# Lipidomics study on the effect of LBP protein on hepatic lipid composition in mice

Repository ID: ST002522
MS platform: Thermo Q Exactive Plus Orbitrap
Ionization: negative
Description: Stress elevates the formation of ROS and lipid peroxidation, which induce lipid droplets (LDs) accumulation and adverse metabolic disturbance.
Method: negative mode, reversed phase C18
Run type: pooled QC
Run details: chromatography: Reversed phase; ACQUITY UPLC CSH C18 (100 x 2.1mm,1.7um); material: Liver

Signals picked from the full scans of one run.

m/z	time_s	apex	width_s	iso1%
348.893	65	5.3e5	19	-
584.803	65	3.1e5	18	-
484.867	65	2.3e5	27	-
652.790	65	1.9e5	15	-
408.894	65	1.8e5	16	-
752.725	65	1.7e5	18	-
229.143	65	1.3e5	34	-
376.946	65	1.1e5	15	-
240.971	65	1.0e5	14	-
720.777	65	9.5e4	16	-
292.985	65	8.6e4	26	-
638.995	65	8.3e4	11	-
660.776	65	8.1e4	11	-
533.308	67	7.1e5	11	35
364.867	67	5.3e5	16	-
280.906	67	5.2e5	19	-
500.841	67	4.7e5	19	-
432.854	67	4.4e5	19	-
448.828	67	3.5e5	15	-
600.777	67	3.1e5	12	-
577.335	67	2.9e5	9	36
332.919	67	2.8e5	27	-
668.764	67	2.6e5	13	-
684.737	67	2.6e5	11	-
296.880	67	2.5e5	19	-
616.751	67	1.9e5	11	-
324.932	67	1.7e5	15	-
308.959	67	1.6e5	18	-
548.763	67	1.4e5	10	-
586.801	67	1.2e5	13	-
528.894	67	9.7e4	13	-
531.293	67	8.9e4	10	-
516.815	68	4.7e5	16	-
491.238	68	2.5e5	12	44
416.880	68	2.5e5	20	-
380.841	68	2.2e5	15	-
568.829	68	2.1e5	19	-
392.919	68	1.7e5	18	-
518.813	68	1.6e5	18	-
560.841	68	1.5e5	14	-
329.231	68	1.5e5	11	-
475.264	68	1.4e5	12	-
534.787	68	1.4e5	12	-
736.751	68	1.3e5	13	-
602.775	68	1.3e5	15	-
492.854	68	1.3e5	13	-
366.865	68	1.3e5	15	-
464.802	68	1.2e5	14	-
628.829	68	1.2e5	14	-
450.826	68	1.2e5	16	-
768.698	68	1.1e5	11	-
460.907	68	1.1e5	15	-
405.262	68	1.1e5	11	-
576.815	68	1.1e5	11	-
836.685	68	1.0e5	8	-
686.736	68	1.0e5	11	-
670.762	68	9.7e4	14	-
644.803	68	9.3e4	12	-
754.722	68	8.9e4	6	-
700.711	68	8.9e4	10	-
575.200	68	8.6e4	8	-
586.942	68	8.1e4	9	-
464.273	70	4.7e5	8	26
374.242	70	4.7e5	10	16
451.267	70	4.1e5	10	22
532.789	70	3.1e5	15	-
431.167	70	1.7e5	11	33
257.138	70	1.6e5	15	-
476.881	70	1.6e5	15	-
820.712	70	8.8e4	13	-
728.763	70	8.4e4	12	-
420.248	71	6.8e5	10	23
271.096	71	4.7e5	8	18
562.811	71	1.4e5	23	-
393.226	71	1.2e5	9	-
488.235	71	8.5e4	9	-
407.277	72	6.2e5	15	25
395.241	72	5.1e5	10	24
309.169	72	4.2e5	11	16
267.112	72	2.3e5	14	-
501.319	72	1.9e5	12	32
681.381	72	1.2e5	11	-
510.798	72	1.0e5	15	-
559.226	72	8.4e4	11	-
578.786	74	1.4e5	21	-
385.221	74	1.0e5	11	-
335.221	74	8.7e4	15	-
236.104	75	2.1e5	11	-
342.876	75	1.6e5	25	-
646.773	75	1.5e5	15	-
221.153	75	1.3e5	10	-
522.876	75	8.1e4	17	-
426.836	76	2.0e5	19	-
494.824	76	1.8e5	21	-
297.151	76	1.4e5	11	-
361.161	76	1.3e5	8	-
499.304	76	1.3e5	15	-
333.133	76	1.2e5	12	-
349.107	76	9.3e4	10	-
286.863	76	9.0e4	18	-
454.889	76	8.3e4	17	-
630.799	78	1.2e5	21	-
215.018	78	9.4e4	22	-
390.237	78	9.1e4	10	-
361.236	79	2.1e5	11	27
314.240	79	9.1e4	34	-
517.314	79	8.8e4	14	37
666.056	81	5.7e5	12	41
249.148	81	1.7e5	12	-
643.286	81	1.0e5	11	-
311.167	82	4.9e5	12	18
326.902	82	2.2e5	24	-
478.850	82	2.0e5	26	-
546.837	82	1.4e5	25	-
555.269	82	1.3e5	12	43
337.236	82	1.3e5	16	23
410.863	83	3.4e5	23	-
703.246	83	1.9e5	11	30
258.915	83	1.6e5	25	-
610.312	83	1.3e5	11	-
316.946	83	1.2e5	26	-
771.233	83	1.2e5	8	-
275.167	83	9.9e4	12	-
586.312	85	5.9e5	11	35
394.889	85	3.3e5	23	-
432.218	85	1.2e5	11	-
247.808	85	9.2e4	19	-
270.889	85	8.9e4	18	-
265.121	85	8.4e4	10	-
218.980	86	3.3e5	26	-
687.272	86	2.2e5	12	43
462.876	86	1.5e5	19	-
456.859	86	1.2e5	16	-
360.219	86	1.2e5	11	-
388.872	86	9.6e4	15	-
582.221	86	8.2e4	10	-
316.737	88	7.9e5	18	-
595.286	88	1.8e5	12	-
522.259	88	1.4e5	11	-
530.863	88	1.1e5	14	-
498.260	89	5.9e5	12	35
410.234	89	4.7e5	14	31
378.915	89	2.3e5	19	-
524.846	89	1.1e5	12	-
288.934	89	1.1e5	19	-
472.832	89	1.1e5	15	-
286.968	89	1.0e5	22	-
562.312	90	9.3e5	12	34
386.234	90	7.3e5	11	24
832.262	90	1.8e5	11	-
656.352	90	1.2e5	8	-
566.246	90	1.1e5	14	-
440.885	90	1.1e5	13	-
780.248	90	1.1e5	7	-
247.168	90	1.1e5	8	-
531.269	90	1.0e5	12	-
446.902	90	9.2e4	8	-
248.898	90	8.3e4	16	-
696.288	91	5.8e5	11	35
233.153	91	3.7e5	15	-
826.244	91	1.6e5	12	-
816.289	91	1.5e5	8	-
848.236	91	9.9e4	8	-
900.249	91	9.4e4	5	-
393.169	91	8.7e4	8	-
325.182	93	8.4e5	12	22
507.269	93	7.1e5	12	28
621.298	93	5.9e5	20	35
764.275	93	4.5e5	9	32
285.205	93	1.8e5	65	-
758.255	93	1.8e5	8	-
664.288	93	1.7e5	7	-
1179.655	93	1.4e5	7	-
536.296	93	9.1e4	7	-
280.936	93	8.9e4	9	-
377.270	93	8.4e4	9	-
512.296	94	5.4e5	9	-
608.236	94	5.2e5	9	33
748.301	94	4.5e5	11	39
742.284	94	4.2e5	12	32
676.223	94	2.9e5	8	-
1091.605	94	2.1e5	7	61
810.271	94	2.0e5	11	-
214.996	94	1.6e5	34	-
243.158	94	1.3e5	16	-
372.899	94	1.3e5	16	-
672.288	95	5.8e5	11	35
660.249	95	4.3e5	11	32
283.189	95	4.0e5	15	28
552.306	95	3.3e5	12	39
474.259	95	2.9e5	13	40
722.219	95	2.7e5	7	-
728.236	95	2.1e5	11	-
602.299	95	1.9e5	9	-
1156.660	95	1.6e5	5	-
878.257	95	1.5e5	9	-
557.285	95	1.3e5	7	-
203.058	95	8.4e4	23	-
528.305	97	6.6e5	11	29
724.301	97	5.3e5	15	36
